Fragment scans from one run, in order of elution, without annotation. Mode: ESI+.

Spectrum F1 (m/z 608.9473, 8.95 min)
peakList <- data.frame(MZ = c(608.9450, 606.4675, 606.9697, 597.9543, 598.4557, 173.1534, 600.4316, 598.9595, 606.4028, 115.1102, 269.7168, 117.0899, 605.3984, 600.9302, 607.4143, 601.4343, 214.1552, 299.7389),
  I = c(999, 670, 549, 225, 152, 128, 99, 74, 63, 53, 53, 50, 50, 39, 37, 36, 34, 33))

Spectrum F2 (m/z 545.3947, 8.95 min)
peakList <- data.frame(MZ = c(545.3911, 185.1134, 543.3872, 507.4045, 508.4043, 244.9442, 245.1527, 304.9624, 317.2209, 182.0202, 186.1201, 509.3458, 273.2522, 406.2481, 137.0944, 266.1412, 277.2532, 288.8830),
  I = c(999, 156, 95, 66, 55, 49, 47, 47, 47, 45, 45, 45, 43, 43, 41, 41, 41, 41))

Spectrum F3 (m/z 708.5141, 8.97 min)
peakList <- data.frame(MZ = c(365.1346, 366.1387, 663.4493, 708.5079, 383.1389, 495.2685, 439.2053, 327.0774, 664.4556, 496.2679, 440.2059, 367.1391, 231.1998, 665.4655, 384.1347, 349.2511, 105.0349),
  I = c(999, 270, 140, 125, 109, 87, 83, 68, 65, 57, 52, 42, 25, 25, 23, 23, 21))

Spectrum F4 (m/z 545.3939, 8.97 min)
peakList <- data.frame(MZ = c(545.3920, 185.1125, 543.4123, 265.0789, 171.1422, 166.0927, 291.2160, 233.1052, 494.3813, 363.8272, 266.0959, 120.9676, 199.1677, 283.2679, 405.2341, 164.0747, 317.3273, 327.2780),
  I = c(999, 169, 143, 137, 89, 86, 86, 83, 80, 76, 73, 70, 70, 67, 67, 64, 64, 64))

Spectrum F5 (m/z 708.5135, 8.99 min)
peakList <- data.frame(MZ = c(365.1350, 366.1374, 663.4508, 708.5075, 664.4582, 439.2019, 383.1418, 367.1366, 384.1433, 495.2636, 440.2071, 607.3915, 307.1080, 496.2635, 147.1157, 327.0765, 704.5179, 328.0754),
  I = c(999, 319, 170, 134, 103, 93, 91, 68, 68, 54, 46, 43, 41, 40, 40, 36, 32, 30))

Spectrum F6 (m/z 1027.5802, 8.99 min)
peakList <- data.frame(MZ = c(365.1356, 366.1390, 685.4387, 1027.5863, 664.4553, 310.1330, 366.3382, 686.4370, 936.6980, 367.1440, 997.7678, 181.9532, 339.1858, 945.7863, 366.1898, 283.1537, 368.1555, 437.2196),
  I = c(999, 309, 121, 78, 52, 47, 47, 45, 45, 43, 43, 40, 38, 38, 36, 35, 35, 35))

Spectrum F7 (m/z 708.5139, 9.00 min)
peakList <- data.frame(MZ = c(365.1351, 366.1373, 663.4530, 383.1387, 439.2012, 708.5092, 495.2656, 664.4545, 327.0738, 384.1375, 365.2083, 607.3945, 705.4940, 440.2059, 328.0828, 367.1376, 123.1189, 705.6221),
  I = c(999, 271, 169, 101, 93, 91, 44, 44, 37, 35, 31, 31, 29, 27, 23, 22, 20, 20))

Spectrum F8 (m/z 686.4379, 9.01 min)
peakList <- data.frame(MZ = c(686.4391, 683.4927, 665.4581, 573.4048, 666.4729, 495.3632, 215.1579, 231.1998, 133.1129, 223.0385, 232.2045, 679.4736, 227.1578, 310.2836, 359.7583, 366.1404, 432.2949, 389.7650),
  I = c(999, 333, 305, 278, 278, 259, 241, 241, 231, 231, 231, 231, 222, 222, 222, 222, 222, 213))

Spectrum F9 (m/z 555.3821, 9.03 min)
peakList <- data.frame(MZ = c(177.0890, 105.0297, 178.0925, 227.1233, 123.0476, 512.0012, 540.4990, 239.1510, 285.2317, 450.7883, 530.4926, 141.1276, 195.1396, 297.0705, 365.1291, 552.3731, 91.0512, 261.9705),
  I = c(999, 176, 158, 144, 119, 101, 86, 79, 79, 79, 79, 75, 75, 75, 75, 75, 72, 72))

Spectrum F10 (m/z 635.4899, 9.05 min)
peakList <- data.frame(MZ = c(635.4911, 626.9742, 283.2612, 337.1039, 629.4492, 633.4243, 632.5284, 633.5786, 617.4548, 211.0926, 173.1519, 633.5272, 233.1700, 632.5135, 175.1330, 365.1281, 117.0885, 309.2776),
  I = c(999, 301, 287, 272, 222, 222, 182, 171, 160, 153, 131, 120, 116, 113, 109, 109, 98, 98))

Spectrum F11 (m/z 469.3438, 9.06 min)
peakList <- data.frame(MZ = c(175.0145, 315.1644, 176.0157, 193.0222, 329.1810, 469.3378, 365.1312, 316.1743, 175.0597, 216.9200, 189.0255, 157.0016, 194.0322, 171.0642, 178.1305, 214.2315, 323.2192, 363.7968),
  I = c(999, 123, 112, 77, 72, 57, 48, 45, 32, 32, 31, 30, 30, 28, 28, 28, 28, 28))

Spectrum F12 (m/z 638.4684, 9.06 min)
peakList <- data.frame(MZ = c(635.4874, 638.4687, 635.9859, 636.4945, 627.4761, 629.4528, 626.9750, 173.1512, 337.0981, 269.7144, 629.9578, 117.0908, 115.1096, 298.7416, 628.4792, 357.2749, 338.1068, 289.2382),
  I = c(999, 935, 628, 336, 209, 133, 130, 122, 104, 100, 100, 87, 85, 83, 79, 77, 73, 70))

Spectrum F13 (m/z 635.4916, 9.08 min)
peakList <- data.frame(MZ = c(635.4897, 626.9729, 627.4797, 173.1518, 337.1014, 283.2625, 231.1940, 627.9730, 175.1321, 117.0900, 629.4566, 633.4204, 115.1095, 632.5757, 365.1334, 629.9572, 233.1702, 630.4542),
  I = c(999, 155, 111, 109, 69, 62, 60, 57, 56, 52, 49, 43, 42, 34, 32, 29, 27, 27))

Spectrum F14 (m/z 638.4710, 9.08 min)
peakList <- data.frame(MZ = c(638.4658, 635.9891, 635.4866, 636.4911, 173.1513, 626.9762, 115.1080, 627.4768, 289.2363, 231.1952, 233.1755, 629.4532, 627.9774, 175.1300, 269.7174, 243.1709, 298.7332, 629.9442),
  I = c(999, 929, 837, 387, 276, 237, 135, 127, 123, 112, 108, 99, 94, 73, 66, 53, 53, 51))

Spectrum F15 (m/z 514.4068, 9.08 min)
peakList <- data.frame(MZ = c(177.0883, 175.0152, 255.1197, 377.1885, 199.0586, 316.1667, 311.1869, 189.1595, 469.3403, 105.0321, 193.0208, 178.0945, 470.3476, 181.0482, 315.1742, 177.1316, 109.0354, 210.1194),
  I = c(999, 503, 323, 229, 225, 194, 163, 160, 142, 128, 128, 121, 121, 114, 104, 101, 97, 97))

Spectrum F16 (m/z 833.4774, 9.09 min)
peakList <- data.frame(MZ = c(365.1342, 366.1410, 519.3642, 831.5853, 830.5619, 107.0848, 175.0185, 367.1392, 209.1349, 765.5929, 350.9251, 365.7274, 486.3994, 108.9731, 141.1087, 820.6058, 309.1815, 319.9286),
  I = c(999, 296, 108, 91, 85, 77, 77, 77, 74, 71, 68, 68, 68, 65, 65, 65, 63, 63))

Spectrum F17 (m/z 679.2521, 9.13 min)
peakList <- data.frame(MZ = c(365.1342, 337.1029, 366.1368, 338.1079, 283.2607, 367.1369, 676.6026, 677.6117, 233.1701),
  I = c(999, 469, 177, 113, 55, 35, 33, 24, 22))

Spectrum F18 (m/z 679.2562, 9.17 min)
peakList <- data.frame(MZ = c(365.1349, 337.1038, 366.1371, 283.2605, 338.1068, 676.6021, 367.1392, 677.4563, 284.2628, 359.2495, 339.1034),
  I = c(999, 483, 232, 105, 103, 52, 42, 34, 29, 25, 24))

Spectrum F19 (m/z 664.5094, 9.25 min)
peakList <- data.frame(MZ = c(664.5078, 365.1350, 115.1104, 337.1084, 655.9968, 395.3656, 658.9797, 173.1494, 224.1714, 319.7475, 661.4484, 439.2136, 220.0883, 232.2027, 346.2484, 108.0867, 338.1059, 117.0863),
  I = c(999, 456, 247, 228, 228, 190, 163, 125, 118, 118, 118, 110, 106, 106, 106, 95, 95, 87))

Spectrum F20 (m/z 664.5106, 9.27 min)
peakList <- data.frame(MZ = c(664.5087, 365.1365, 173.1540, 117.0886, 115.1082, 655.9924, 656.5000, 349.1958, 658.4786, 349.2570, 366.1379, 337.0996, 661.4857, 322.1268, 495.2631, 325.1978, 561.4335, 655.9360),
  I = c(999, 220, 182, 109, 107, 102, 74, 61, 61, 60, 54, 50, 49, 47, 46, 42, 41, 41))

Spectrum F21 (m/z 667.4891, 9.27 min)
peakList <- data.frame(MZ = c(667.4880, 664.5095, 665.0115, 665.5131, 173.1532, 655.9982, 656.4941, 231.1903, 233.1745, 665.4384, 663.5537, 115.1099, 298.7330, 174.1535, 365.1339, 117.0897, 659.4644, 366.1276),
  I = c(999, 682, 597, 496, 222, 145, 139, 108, 91, 84, 77, 72, 72, 70, 70, 68, 68, 67))

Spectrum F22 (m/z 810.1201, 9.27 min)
peakList <- data.frame(MZ = c(810.1161, 365.1328, 283.2630, 115.1106, 173.1504, 117.0887, 175.1299, 429.2833, 366.1395, 806.5054, 807.5366, 808.5480, 369.3051, 808.5960, 381.0966, 439.3220, 706.3625, 176.1383),
  I = c(999, 447, 443, 222, 222, 152, 144, 136, 124, 121, 113, 105, 101, 101, 97, 97, 97, 93))

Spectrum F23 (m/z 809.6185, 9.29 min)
peakList <- data.frame(MZ = c(809.6107, 283.2589, 173.1523, 365.1355, 405.3166, 231.1979, 337.1116, 289.2370, 307.2654, 401.2111, 195.1008, 115.1106, 807.5260, 673.3777, 806.6378, 807.0906, 808.1129, 806.5687),
  I = c(999, 242, 224, 144, 126, 116, 116, 107, 92, 89, 86, 83, 83, 80, 80, 80, 80, 77))

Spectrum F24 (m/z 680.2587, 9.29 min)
peakList <- data.frame(MZ = c(365.1349, 337.1033, 366.1381, 283.2640, 338.1067, 367.1365, 676.6046, 478.3696, 339.1095, 678.6111, 379.2528, 663.5240),
  I = c(999, 389, 268, 67, 64, 53, 45, 30, 25, 24, 22, 22))

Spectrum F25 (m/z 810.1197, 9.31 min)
peakList <- data.frame(MZ = c(810.1146, 365.1376, 173.1551, 283.2599, 175.1321, 185.1451, 499.3294, 231.1904, 337.1048, 117.0919, 807.5888, 233.1708, 163.1110, 284.2613, 411.3655, 807.5233, 174.1243, 311.2111),
  I = c(999, 437, 313, 290, 172, 147, 144, 137, 128, 115, 112, 105, 99, 96, 93, 93, 86, 83))

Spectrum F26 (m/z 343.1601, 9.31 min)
peakList <- data.frame(MZ = c(163.0748, 105.0323, 164.0742, 327.0756, 106.0364, 211.1293, 228.1646, 166.0774, 107.9668, 133.0901, 171.1319, 227.0530, 167.1089, 127.0769, 234.0898, 267.1543, 161.0910, 223.1247),
  I = c(999, 468, 285, 140, 119, 90, 71, 66, 63, 63, 63, 63, 58, 53, 53, 53, 50, 50))

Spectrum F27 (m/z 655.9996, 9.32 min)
peakList <- data.frame(MZ = c(655.9931, 173.1523, 269.7162, 337.1036, 338.1104, 653.5184, 309.2776, 298.7364, 365.1335, 653.4265, 117.0919, 356.7776, 115.1112, 328.7550, 232.1981, 379.2469, 652.4635, 141.1111),
  I = c(999, 606, 496, 378, 375, 334, 290, 287, 261, 242, 217, 176, 169, 162, 143, 143, 143, 140))

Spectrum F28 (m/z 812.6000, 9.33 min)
peakList <- data.frame(MZ = c(810.1146, 809.6094, 812.5941, 810.6108, 365.1356, 115.1116, 499.3346, 366.1344, 173.1502, 117.0893, 500.3387, 327.7566, 115.0770, 809.4920, 174.1615, 387.2714, 810.3196, 337.1021),
  I = c(999, 921, 750, 712, 359, 304, 284, 240, 229, 180, 165, 153, 119, 113, 107, 104, 104, 98))

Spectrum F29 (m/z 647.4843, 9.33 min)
peakList <- data.frame(MZ = c(337.1036, 647.4797, 645.4672, 338.1169, 644.4898, 173.1538, 633.5073, 365.1355, 644.1249, 335.2185, 377.2404, 645.7861, 127.0702, 167.1423, 175.1322, 324.8799, 417.9970, 516.3291),
  I = c(999, 168, 137, 121, 105, 102, 77, 61, 59, 57, 55, 55, 52, 52, 52, 52, 52, 52))

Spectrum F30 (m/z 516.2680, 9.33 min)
peakList <- data.frame(MZ = c(177.0901, 105.0332, 377.1921, 123.0424, 178.0938, 175.0132, 377.0087, 269.0684, 365.1368, 378.1903, 163.0703, 179.0898, 337.1086, 328.9311, 449.3122, 500.2338, 192.9435, 215.0326),
  I = c(999, 172, 97, 89, 87, 50, 50, 48, 48, 48, 46, 46, 46, 44, 44, 44, 41, 41))

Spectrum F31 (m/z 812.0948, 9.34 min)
peakList <- data.frame(MZ = c(809.6123, 810.1122, 812.0948, 173.1525, 365.1315, 231.1964, 499.3331, 117.0891, 808.6936, 283.2654, 175.1326, 284.2683, 341.2662, 808.5992, 115.1095, 337.0997, 745.2986, 809.8279),
  I = c(999, 729, 654, 134, 109, 108, 102, 86, 83, 80, 77, 76, 63, 55, 52, 52, 46, 43))

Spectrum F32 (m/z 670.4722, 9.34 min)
peakList <- data.frame(MZ = c(667.4901, 666.9874, 667.9891, 670.4693, 668.4910, 173.1517, 658.4731, 658.9731, 115.1116, 231.1917, 233.1711, 305.2459, 243.1787, 214.1546, 309.2818, 272.1920, 185.1316, 621.4091),
  I = c(999, 595, 369, 275, 209, 73, 61, 56, 55, 45, 31, 30, 29, 27, 26, 25, 23, 22))

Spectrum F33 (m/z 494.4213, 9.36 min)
peakList <- data.frame(MZ = c(193.1205, 175.1105, 133.1009, 163.0777, 297.2733, 105.0682, 99.0428, 194.1273, 101.0586, 491.3316, 239.1430, 159.1088, 192.9462, 243.9404, 143.0805, 111.0437, 450.3818, 117.0755),
  I = c(999, 270, 199, 199, 196, 179, 145, 135, 128, 118, 105, 88, 88, 84, 81, 78, 78, 74))

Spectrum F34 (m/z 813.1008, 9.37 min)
peakList <- data.frame(MZ = c(810.1152, 809.6122, 810.6178, 813.0949, 811.1185, 173.1547, 231.1917, 365.1355, 201.1113, 811.3229, 117.0896, 174.1569, 269.7211, 803.6131, 175.0132, 313.1902, 115.1101, 233.1747),
  I = c(999, 936, 786, 586, 344, 318, 155, 155, 147, 121, 118, 110, 108, 105, 103, 103, 100, 100))

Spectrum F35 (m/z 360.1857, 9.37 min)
peakList <- data.frame(MZ = c(163.0740, 105.0325, 164.0776, 106.0351, 107.9659, 165.0791),
  I = c(999, 371, 151, 37, 27, 27))

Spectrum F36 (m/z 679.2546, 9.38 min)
peakList <- data.frame(MZ = c(365.1349, 337.1035, 366.1373, 338.1068, 283.2632, 367.1414, 677.6089, 676.6035, 267.1129),
  I = c(999, 507, 228, 77, 50, 28, 26, 26, 21))

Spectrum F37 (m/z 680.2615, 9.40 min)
peakList <- data.frame(MZ = c(365.1350, 337.1037, 366.1378, 338.1058, 678.5193, 283.2664, 367.1407, 677.5237, 339.1100, 678.5916, 551.3314, 243.0999),
  I = c(999, 563, 279, 117, 34, 33, 29, 24, 24, 23, 21, 20))

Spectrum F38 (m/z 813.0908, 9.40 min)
peakList <- data.frame(MZ = c(365.1328, 810.1147, 809.6111, 813.0946, 810.6185, 811.1149, 366.1375, 173.1521, 115.1130, 232.2029, 341.2608, 367.1393, 377.1882, 283.2595, 231.1918, 337.1039, 810.9197, 545.3494),
  I = c(999, 965, 878, 706, 549, 309, 296, 271, 237, 104, 99, 95, 95, 94, 76, 74, 70, 68))

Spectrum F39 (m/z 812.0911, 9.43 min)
peakList <- data.frame(MZ = c(809.6167, 810.1171, 812.0917, 173.1529, 283.2638, 231.1944, 365.1368, 377.1925, 808.6857, 337.1053, 801.0939, 232.1957, 808.6151, 115.1127, 378.2019, 804.5626, 289.2374, 807.1885),
  I = c(999, 863, 829, 116, 108, 106, 100, 75, 67, 64, 45, 44, 44, 42, 42, 42, 41, 40))

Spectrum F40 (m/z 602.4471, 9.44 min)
peakList <- data.frame(MZ = c(602.4470, 365.1391, 317.1714, 318.1758, 173.1510, 521.1935, 135.0792, 133.0833, 261.1023, 150.0262, 158.0999, 211.1439, 265.0788, 277.1841, 293.1942, 298.9207, 460.2938, 564.4666),
  I = c(999, 566, 488, 322, 311, 311, 289, 277, 277, 255, 255, 255, 255, 255, 255, 255, 244, 244))

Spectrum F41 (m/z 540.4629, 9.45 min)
peakList <- data.frame(MZ = c(211.1329, 193.1196, 250.2532, 105.0697, 151.1082, 212.1350, 337.1039, 522.4842, 99.0400, 141.1089, 107.0887, 222.1548, 538.2004, 133.1026, 147.1196, 253.1489, 320.8649, 115.0729),
  I = c(999, 195, 182, 160, 141, 126, 116, 116, 113, 79, 75, 75, 75, 72, 72, 72, 72, 69))

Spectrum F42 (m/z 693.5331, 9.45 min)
peakList <- data.frame(MZ = c(693.5247, 255.2291, 309.2754, 117.0885, 365.1298, 690.5120, 353.0817, 381.1042, 685.0049, 423.3615, 145.1236, 167.1065, 385.8034, 393.1956, 307.2795, 395.2483, 407.3755, 681.3829),
  I = c(999, 187, 168, 155, 148, 112, 108, 108, 102, 95, 85, 85, 85, 85, 82, 82, 82, 82))

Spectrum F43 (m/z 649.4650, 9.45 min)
peakList <- data.frame(MZ = c(337.1041, 338.1067, 649.4618, 379.2407, 295.2013, 365.1432, 647.4725, 646.5366, 335.2281, 270.9766, 123.1190, 163.0756, 362.2367, 647.5470, 315.9161, 133.0883, 141.0924, 265.2569),
  I = c(999, 274, 211, 182, 94, 90, 86, 84, 57, 55, 53, 51, 51, 51, 49, 47, 47, 47))

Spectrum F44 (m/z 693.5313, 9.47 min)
peakList <- data.frame(MZ = c(693.5286, 365.1377, 173.1540, 685.0208, 309.2843, 255.2280, 233.1714, 691.5005, 691.4576, 441.2242, 117.0873, 366.1420, 690.5110, 381.1046, 387.2653, 690.7971, 691.8696, 279.2102),
  I = c(999, 146, 129, 111, 106, 96, 83, 83, 81, 76, 73, 65, 65, 58, 58, 55, 51, 46))

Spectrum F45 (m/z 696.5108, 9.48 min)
peakList <- data.frame(MZ = c(694.0316, 696.5076, 693.5281, 694.5350, 173.1525, 381.1087, 686.0197, 283.2644, 117.0906, 688.0209, 231.2012, 685.5132, 685.0141, 687.5010, 337.1031, 693.3951, 256.2337, 693.8902),
  I = c(999, 719, 683, 364, 187, 120, 92, 82, 78, 78, 75, 75, 71, 65, 60, 58, 54, 54))

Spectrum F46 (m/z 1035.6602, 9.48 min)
peakList <- data.frame(MZ = c(1035.6556, 695.3936, 329.1694, 909.5029, 255.1552, 1031.6995, 1032.6974, 638.3259, 173.1510, 764.4388, 1031.8003, 144.9176, 473.1357, 814.5751, 478.9179, 665.4359, 871.6134, 979.7333),
  I = c(999, 144, 104, 104, 100, 100, 100, 96, 88, 88, 84, 80, 80, 80, 76, 76, 76, 76))

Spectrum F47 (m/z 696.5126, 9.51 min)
peakList <- data.frame(MZ = c(696.5104, 693.5315, 694.0342, 694.5338, 173.1529, 685.5247, 115.1101, 685.0129, 231.1978, 214.1583, 693.8794, 233.1751, 688.0028, 298.7379, 347.2751, 381.1086, 117.0877, 337.1088),
  I = c(999, 916, 738, 453, 103, 96, 82, 58, 49, 46, 42, 38, 38, 35, 33, 33, 32, 32))

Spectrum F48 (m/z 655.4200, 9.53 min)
peakList <- data.frame(MZ = c(655.4165, 309.2781, 337.1043, 338.1011, 111.0794, 459.3653, 339.1150, 310.2719, 173.1501, 653.5660, 105.0350, 312.2952, 177.0912, 296.2063, 653.5176, 365.1384, 123.1146, 647.5611),
  I = c(999, 659, 550, 534, 198, 186, 178, 166, 162, 154, 150, 142, 138, 133, 133, 121, 113, 113))

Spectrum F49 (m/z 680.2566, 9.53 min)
peakList <- data.frame(MZ = c(365.1350, 337.1024, 366.1377, 338.1055, 401.2271, 367.1382, 368.1473, 678.4922, 175.1302, 337.2348, 339.1098, 678.6160, 168.1180, 233.1774),
  I = c(999, 506, 230, 86, 47, 40, 35, 30, 29, 24, 22, 22, 21, 20))

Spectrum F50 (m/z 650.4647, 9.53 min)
peakList <- data.frame(MZ = c(337.1039, 311.2915, 177.0893, 338.1072, 231.1970, 365.1218, 377.1929, 105.0330, 512.4017, 295.1851, 339.1114, 378.2060, 513.4000, 296.1942, 424.2189, 111.0773, 336.1896, 543.2346),
  I = c(999, 336, 192, 185, 145, 106, 102, 75, 69, 63, 54, 54, 54, 50, 48, 47, 47, 47))

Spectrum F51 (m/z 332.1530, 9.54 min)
peakList <- data.frame(MZ = c(149.0584, 105.0324, 150.0614, 149.0294, 106.0371, 151.0971, 151.0678, 280.1943, 295.1844),
  I = c(999, 243, 159, 52, 42, 38, 31, 31, 29))

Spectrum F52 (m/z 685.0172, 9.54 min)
peakList <- data.frame(MZ = c(685.0129, 173.1533, 366.1396, 117.0899, 367.1413, 231.1924, 365.1321, 682.8456, 681.9924, 243.1721, 300.2868, 683.0144, 683.4805, 337.1045, 301.2148, 683.1631, 291.2111, 339.1084),
  I = c(999, 469, 326, 301, 301, 261, 218, 211, 183, 161, 158, 150, 143, 136, 129, 129, 125, 125))

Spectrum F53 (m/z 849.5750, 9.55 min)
peakList <- data.frame(MZ = c(849.5641, 283.2592, 509.3159, 307.2642, 723.4254, 338.0988, 847.6231, 365.1291, 724.4366, 846.6247, 257.0865, 598.4577, 845.6014, 221.0922, 604.4305, 629.3513, 97.0683, 185.8980),
  I = c(999, 186, 186, 154, 140, 132, 132, 111, 100, 100, 93, 90, 90, 86, 86, 86, 82, 82))

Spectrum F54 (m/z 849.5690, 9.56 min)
peakList <- data.frame(MZ = c(849.5698, 723.4365, 845.6123, 847.6519, 171.1085, 509.3044, 724.4347, 173.0123, 269.8583, 846.6157, 283.2588, 261.1958, 276.9093, 193.0761, 847.6051, 141.1159, 198.1199, 569.3515),
  I = c(999, 95, 91, 83, 64, 64, 62, 56, 56, 56, 54, 52, 52, 50, 50, 48, 48, 48))

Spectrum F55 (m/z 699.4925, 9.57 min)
peakList <- data.frame(MZ = c(696.5080, 696.0095, 697.0110, 699.4891, 697.5113, 309.2773, 173.1518, 115.1110, 214.1522, 387.2688, 174.1526, 163.0717, 289.2332, 695.8285, 231.1913, 272.6985, 343.1497, 372.2393),
  I = c(999, 813, 491, 280, 251, 133, 92, 60, 57, 49, 40, 33, 30, 29, 29, 29, 28, 26))

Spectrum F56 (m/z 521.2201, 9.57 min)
peakList <- data.frame(MZ = c(521.2126, 178.0999, 477.3013, 519.4512, 177.0894, 105.0353, 379.2861, 479.3944, 519.1794, 239.1377, 337.1029, 406.2645, 518.2737, 519.3289, 139.0804, 237.1630, 267.1804, 365.1317),
  I = c(999, 91, 80, 78, 73, 71, 71, 59, 57, 52, 52, 52, 52, 52, 50, 50, 48, 48))

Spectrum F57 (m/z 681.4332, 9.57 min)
peakList <- data.frame(MZ = c(365.1354, 337.1031, 366.1388, 338.1069, 681.4307, 367.1472, 339.1090, 177.0899, 174.1565, 231.1923, 679.5099, 117.0879, 405.3246, 269.7126, 115.1096, 199.1510, 327.7591, 663.4492),
  I = c(999, 383, 361, 169, 106, 70, 48, 46, 40, 37, 35, 34, 33, 32, 31, 30, 29, 27))

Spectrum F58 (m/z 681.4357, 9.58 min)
peakList <- data.frame(MZ = c(365.1346, 337.1032, 366.1380, 681.4321, 338.1067, 173.1501, 233.1744, 367.1397, 269.7177, 115.1101, 339.1081, 679.5478, 678.4995, 117.0902, 231.1905, 299.2401, 177.0892, 301.2127),
  I = c(999, 568, 248, 172, 156, 57, 49, 39, 30, 27, 26, 26, 23, 22, 22, 22, 20, 20))

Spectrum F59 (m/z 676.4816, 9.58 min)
peakList <- data.frame(MZ = c(365.1344, 337.1027, 337.3070, 366.1385, 338.1058, 177.0911, 283.2615, 377.2029, 309.2783, 367.1407, 537.4119, 178.0907, 105.0325, 676.4782, 282.2478, 307.2687, 439.1996, 663.4598),
  I = c(999, 626, 174, 144, 114, 96, 70, 63, 61, 57, 48, 44, 36, 35, 33, 33, 28, 28))

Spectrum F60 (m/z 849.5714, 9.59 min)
peakList <- data.frame(MZ = c(849.5689, 723.4280, 283.2534, 365.1305, 509.2985, 129.0558, 724.4312, 160.1210, 542.3865, 703.7485, 847.1403, 750.5724, 773.1036, 259.1432, 342.2862, 577.3826, 830.6129, 845.6133),
  I = c(999, 209, 135, 121, 110, 102, 99, 95, 91, 91, 91, 88, 88, 80, 80, 80, 80, 80))

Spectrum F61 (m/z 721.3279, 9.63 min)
peakList <- data.frame(MZ = c(721.3174, 283.2622, 307.2635, 243.1710, 175.1330, 718.6183, 100.0844, 381.1066, 177.0942, 365.1307, 173.1507, 112.0896, 131.0862, 285.8568, 249.1474, 719.6157, 269.7127, 119.0869),
  I = c(999, 211, 208, 159, 146, 140, 130, 130, 110, 110, 104, 97, 97, 97, 94, 94, 88, 84))

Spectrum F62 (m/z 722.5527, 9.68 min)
peakList <- data.frame(MZ = c(722.5456, 720.6317, 283.2643, 381.1072, 173.1493, 365.1346, 599.2649, 720.5569, 177.0885, 284.2635, 327.7602, 377.2008, 117.0918, 720.2114, 721.0289, 309.2778, 113.0577, 307.2696),
  I = c(999, 575, 525, 381, 368, 337, 331, 318, 287, 269, 262, 250, 243, 237, 237, 231, 225, 206))

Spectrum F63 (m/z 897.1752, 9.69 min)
peakList <- data.frame(MZ = c(897.1831, 173.1523, 115.1102, 895.6558, 893.5921, 175.1300, 232.1916, 118.0952, 269.7112, 173.1194, 542.4098, 411.4260, 397.3059, 402.2709, 603.4236, 619.3953, 621.4951, 894.6155),
  I = c(999, 777, 309, 293, 270, 262, 254, 246, 222, 214, 214, 206, 198, 190, 190, 190, 190, 190))

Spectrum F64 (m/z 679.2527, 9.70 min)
peakList <- data.frame(MZ = c(365.1348, 337.1027, 366.1374, 338.1063, 367.1409, 283.2665, 663.4572, 222.0243, 308.2645, 339.1086),
  I = c(999, 545, 259, 107, 46, 40, 26, 21, 21, 21))

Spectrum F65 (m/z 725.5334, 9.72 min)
peakList <- data.frame(MZ = c(723.0526, 725.5305, 722.5534, 723.5547, 117.0906, 337.1037, 722.3233, 723.3278, 115.1126, 173.1531, 715.0435, 381.1063, 250.1400, 365.1339, 721.3150, 714.0322, 714.5424, 231.1897),
  I = c(999, 840, 825, 620, 310, 306, 286, 205, 198, 185, 154, 123, 119, 112, 108, 97, 90, 88))

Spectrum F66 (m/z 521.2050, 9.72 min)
peakList <- data.frame(MZ = c(109.0624, 190.9026, 107.0824, 158.9784, 141.1670, 301.8908, 329.2918, 352.1292, 473.3907, 477.3613, 478.3304, 123.9410, 135.1115, 177.0973, 239.0897, 243.9373, 299.3434, 478.3000),
  I = c(999, 870, 838, 838, 774, 709, 709, 677, 677, 677, 677, 645, 645, 645, 645, 645, 645, 645))

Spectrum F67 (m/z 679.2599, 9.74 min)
peakList <- data.frame(MZ = c(365.1343, 337.1024, 366.1369, 338.1071, 283.2615, 367.1372, 677.5225, 676.6127, 641.4586, 339.1115),
  I = c(999, 477, 212, 106, 56, 37, 29, 22, 22, 21))

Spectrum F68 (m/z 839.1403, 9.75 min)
peakList <- data.frame(MZ = c(839.1359, 115.1111, 297.0957, 227.1979, 251.0923, 173.1510, 269.2478, 541.1158, 117.0877, 231.1940, 835.6934, 279.0870, 836.5568, 832.7593, 618.3472, 702.0466, 311.2912, 777.5828),
  I = c(999, 292, 280, 254, 181, 150, 146, 142, 135, 127, 127, 123, 123, 115, 111, 108, 100, 100))

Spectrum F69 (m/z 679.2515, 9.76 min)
peakList <- data.frame(MZ = c(365.1346, 337.1040, 366.1387, 338.1063, 367.1406, 283.2575, 677.5092, 677.4571, 676.6154, 339.1112, 309.2751, 664.4341, 365.0611),
  I = c(999, 608, 224, 121, 43, 41, 30, 27, 26, 24, 22, 22, 20))

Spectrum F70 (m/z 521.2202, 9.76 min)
peakList <- data.frame(MZ = c(179.1005, 105.0304, 323.9205, 347.1812, 388.2909, 380.3052, 141.1136, 479.3922, 310.9917, 239.1402, 377.2137, 392.7344, 477.3115, 123.0440, 269.8616, 284.2255, 423.1959, 519.4556),
  I = c(999, 877, 571, 551, 489, 469, 449, 449, 428, 408, 408, 408, 408, 388, 388, 388, 388, 367))

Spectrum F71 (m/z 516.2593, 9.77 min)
peakList <- data.frame(MZ = c(177.0894, 377.1952, 105.0324, 178.0931, 243.9447, 378.1895, 477.3008, 123.0409, 309.9653, 339.3283, 475.3220, 499.2164, 106.0338, 129.9846, 260.9356, 500.4120, 174.9371, 243.0718),
  I = c(999, 380, 326, 197, 122, 80, 72, 70, 67, 60, 57, 54, 52, 52, 52, 52, 49, 49))

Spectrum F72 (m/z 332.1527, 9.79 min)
peakList <- data.frame(MZ = c(149.0593, 105.0327, 150.0629, 295.1890, 162.9029, 219.1395, 249.1600, 128.0763, 209.1121, 149.9969, 254.8757, 267.1577, 106.0353),
  I = c(999, 320, 135, 68, 36, 36, 36, 33, 33, 31, 31, 31, 28))

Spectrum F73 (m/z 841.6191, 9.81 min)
peakList <- data.frame(MZ = c(838.6339, 839.6391, 841.6158, 839.1405, 173.1551, 115.1137, 117.0895, 279.0889, 837.5964, 503.3607, 543.3738, 429.2774, 830.6139, 141.1143, 231.1926, 233.1742, 298.7420, 443.3065),
  I = c(999, 889, 873, 804, 365, 272, 256, 195, 154, 150, 138, 126, 114, 110, 106, 106, 106, 106))

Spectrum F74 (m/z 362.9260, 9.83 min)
peakList <- data.frame(MZ = c(163.0746, 164.0785, 105.0328, 343.1549, 226.9493, 165.0793, 344.1554, 345.1617, 106.0374, 163.1212, 230.0708, 361.2276, 107.0351, 166.0902, 222.1162, 257.1438, 348.1932, 117.8642),
  I = c(999, 260, 244, 120, 103, 52, 51, 40, 36, 36, 35, 35, 33, 33, 33, 33, 33, 32))

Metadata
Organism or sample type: Homo sapiens
MS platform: maXis
Preparation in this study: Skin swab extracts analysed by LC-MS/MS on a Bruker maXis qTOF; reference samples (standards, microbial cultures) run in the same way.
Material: skin swab
Study: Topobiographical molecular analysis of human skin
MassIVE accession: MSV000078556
